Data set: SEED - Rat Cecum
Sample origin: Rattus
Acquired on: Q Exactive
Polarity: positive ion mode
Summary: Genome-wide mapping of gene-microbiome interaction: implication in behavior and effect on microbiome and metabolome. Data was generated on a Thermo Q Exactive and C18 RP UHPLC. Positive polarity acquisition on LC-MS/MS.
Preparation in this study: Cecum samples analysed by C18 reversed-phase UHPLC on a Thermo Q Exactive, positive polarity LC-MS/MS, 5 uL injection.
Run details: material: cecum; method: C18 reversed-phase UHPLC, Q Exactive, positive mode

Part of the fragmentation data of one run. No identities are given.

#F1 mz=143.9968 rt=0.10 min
strong (>30%): 84.960 122.019
medium (5-30%): 97.008 102.970 120.023 121.966
weak (<5%): 102.948

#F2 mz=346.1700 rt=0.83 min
strong (>30%): 246.113 285.135
medium (5-30%): 74.955 222.846 261.846

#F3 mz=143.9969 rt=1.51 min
strong (>30%): 84.960 120.024 122.019
medium (5-30%): 97.008 102.970 120.981 121.966

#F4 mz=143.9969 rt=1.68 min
strong (>30%): 84.960 120.024 122.019
medium (5-30%): 97.008 102.970 121.966
weak (<5%): 120.981

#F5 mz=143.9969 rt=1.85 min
strong (>30%): 84.960 120.024 122.019
medium (5-30%): 62.929 97.008 102.970 121.966
weak (<5%): 102.013 120.981

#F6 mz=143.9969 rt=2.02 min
strong (>30%): 84.960 120.024 121.966 122.019
medium (5-30%): 97.008 102.970 103.956
weak (<5%): 62.930 78.997 120.981

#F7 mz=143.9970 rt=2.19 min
strong (>30%): 84.960 120.024 121.966 122.019
medium (5-30%): 62.929 97.008 102.970 103.956
weak (<5%): 78.997 102.013 120.981

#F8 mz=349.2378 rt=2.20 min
strong (>30%): 349.237
medium (5-30%): 55.065 70.066 82.009 91.932 93.123 107.142 173.130

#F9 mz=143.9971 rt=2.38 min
strong (>30%): 84.960 120.024 121.966 122.019
medium (5-30%): 62.929 78.997 97.008 102.970 103.956
weak (<5%): 120.981

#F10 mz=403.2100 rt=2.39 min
strong (>30%): 403.210
medium (5-30%): 72.081 75.005 86.096 132.884 141.118
weak (<5%): 52.986

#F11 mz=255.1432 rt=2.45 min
strong (>30%): 255.143
medium (5-30%): 195.110 232.928 250.939
weak (<5%): 55.074 83.022 156.082 158.928 247.230

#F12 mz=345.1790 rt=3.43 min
strong (>30%): 273.167 327.167
medium (5-30%): 80.054 85.065 190.084 228.047

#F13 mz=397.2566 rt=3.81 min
strong (>30%): 397.256
medium (5-30%): 272.127
weak (<5%): 51.011 58.029 90.887 199.108

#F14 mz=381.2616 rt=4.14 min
strong (>30%): 381.262
medium (5-30%): 50.031 66.880 101.955
weak (<5%): 51.010

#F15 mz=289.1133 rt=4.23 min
strong (>30%): 105.004
medium (5-30%): 90.977
weak (<5%): 62.982 87.977

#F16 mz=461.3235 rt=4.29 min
strong (>30%): 461.326
medium (5-30%): 389.253
weak (<5%): 88.939 91.018 141.044 344.337

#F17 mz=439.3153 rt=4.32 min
strong (>30%): 439.314
medium (5-30%): 59.050 82.013 131.070 225.917 405.116
weak (<5%): 125.040

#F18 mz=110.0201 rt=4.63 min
strong (>30%): 87.004
medium (5-30%): 67.055 77.999 96.009
weak (<5%): 88.004

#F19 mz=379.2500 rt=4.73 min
strong (>30%): 379.247
medium (5-30%): 70.065 76.003 95.004 99.877 143.087 159.118 225.164 246.854 257.046 297.222 361.286

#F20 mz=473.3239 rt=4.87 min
strong (>30%): 409.227 427.237 473.323
medium (5-30%): 428.241
weak (<5%): 72.883 158.059 228.030 240.000 280.907

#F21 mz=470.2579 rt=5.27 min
strong (>30%): 429.232 447.242
medium (5-30%): 50.066 59.945 93.021 361.429 448.246

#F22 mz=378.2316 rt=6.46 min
strong (>30%): 337.204
medium (5-30%): 319.196 338.207 355.215
weak (<5%): 56.083 102.060 177.168 305.839

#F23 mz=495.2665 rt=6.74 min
strong (>30%): 413.213 431.224 449.236
medium (5-30%): 104.107 397.185 409.180 411.199 429.209 432.227 450.240 467.245 472.250
weak (<5%): 148.825 158.913 203.259 238.938 333.316

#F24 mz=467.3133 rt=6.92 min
strong (>30%): 467.312
medium (5-30%): 126.022
weak (<5%): 55.964 67.985 137.047 145.109 258.779 317.246 366.980

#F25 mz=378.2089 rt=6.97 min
strong (>30%): 335.167 337.182 355.193
medium (5-30%): 333.151 338.185
weak (<5%): 123.044 336.171 337.144 353.176 356.196

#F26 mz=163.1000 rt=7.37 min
strong (>30%): 72.937 113.964 131.974 163.098
medium (5-30%): 90.948 100.025 105.034 140.973
weak (<5%): 71.930 121.957 122.071 135.092

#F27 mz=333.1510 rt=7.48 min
strong (>30%): 333.151
medium (5-30%): 331.136
weak (<5%): 55.935 65.096 84.877 87.977 90.948 91.054 106.899 329.121

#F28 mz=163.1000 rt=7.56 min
strong (>30%): 72.937 113.964 131.974 163.098
medium (5-30%): 90.948 100.024 105.033 122.071
weak (<5%): 55.935 123.079 140.973

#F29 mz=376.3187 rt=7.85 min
strong (>30%): 335.166
medium (5-30%): 331.136 333.152 336.169 376.319

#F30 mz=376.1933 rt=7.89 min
strong (>30%): 335.167
medium (5-30%): 331.134 333.150 336.170

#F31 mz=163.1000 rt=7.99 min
strong (>30%): 113.964 163.098
medium (5-30%): 72.937 90.948 122.071 131.974
weak (<5%): 105.033

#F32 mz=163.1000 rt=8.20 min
strong (>30%): 113.964 163.098
medium (5-30%): 72.937 90.948 123.079 131.974
weak (<5%): 95.060 105.033 107.085 112.967 121.076 122.071 136.087 140.972 146.071 147.092

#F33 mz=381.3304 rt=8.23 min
strong (>30%): 381.329
medium (5-30%): 129.048 145.043 233.927
weak (<5%): 72.902

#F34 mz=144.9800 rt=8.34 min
strong (>30%): 121.966
medium (5-30%): 62.929 103.956
weak (<5%): 144.982

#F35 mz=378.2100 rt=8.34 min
strong (>30%): 335.166 337.182 355.193
medium (5-30%): 72.937 333.151 336.172 338.185 353.176 356.198
weak (<5%): 90.948 337.224

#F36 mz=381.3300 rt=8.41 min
strong (>30%): 381.330
medium (5-30%): 129.048 145.043 189.006 191.002 340.187 341.178
weak (<5%): 86.049 201.022 363.320 372.944

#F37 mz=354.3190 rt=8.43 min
strong (>30%): 61.011 77.006 79.021 93.037 95.016 117.073 131.089
medium (5-30%): 62.990 71.086 75.026 75.978 87.977 96.996 107.052 135.084 141.997 287.688 313.293 315.816 331.302
weak (<5%): 63.026

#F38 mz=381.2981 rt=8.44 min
strong (>30%): 129.048 145.043
medium (5-30%): 205.951 252.819 356.300 373.301

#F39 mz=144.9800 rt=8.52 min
strong (>30%): 121.966
medium (5-30%): 62.929 103.956
weak (<5%): 144.982

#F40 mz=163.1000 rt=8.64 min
strong (>30%): 113.964 163.098
medium (5-30%): 72.937 90.948 122.071 131.974
weak (<5%): 105.034 123.079 123.092 136.087

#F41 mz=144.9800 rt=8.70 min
strong (>30%): 121.966
medium (5-30%): 62.930 103.956 144.982

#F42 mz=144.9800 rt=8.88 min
strong (>30%): 121.966
medium (5-30%): 62.929 103.956
weak (<5%): 144.982

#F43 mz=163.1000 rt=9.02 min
strong (>30%): 113.964 163.098
medium (5-30%): 72.937 90.948 122.071 131.974
weak (<5%): 123.079

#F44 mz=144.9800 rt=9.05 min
strong (>30%): 121.966
medium (5-30%): 62.929 103.956 144.982

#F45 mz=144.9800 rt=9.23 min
strong (>30%): 121.966
medium (5-30%): 62.929 103.956 144.982

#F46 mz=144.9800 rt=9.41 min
strong (>30%): 121.966
medium (5-30%): 62.930 103.956
weak (<5%): 144.982

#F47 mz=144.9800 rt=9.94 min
strong (>30%): 121.966
medium (5-30%): 62.929 103.956 144.982

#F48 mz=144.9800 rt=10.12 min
strong (>30%): 121.966
medium (5-30%): 62.929 103.956
weak (<5%): 144.982

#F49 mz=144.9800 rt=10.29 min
strong (>30%): 121.966
medium (5-30%): 62.929 103.956
weak (<5%): 144.982

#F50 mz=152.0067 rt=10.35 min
strong (>30%): 88.004 97.010
medium (5-30%): 68.050 78.999 89.002 90.123 100.014 111.021 112.018 115.964 133.974 135.056 138.981

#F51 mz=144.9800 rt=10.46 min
strong (>30%): 121.966
medium (5-30%): 62.929 103.956
weak (<5%): 144.982
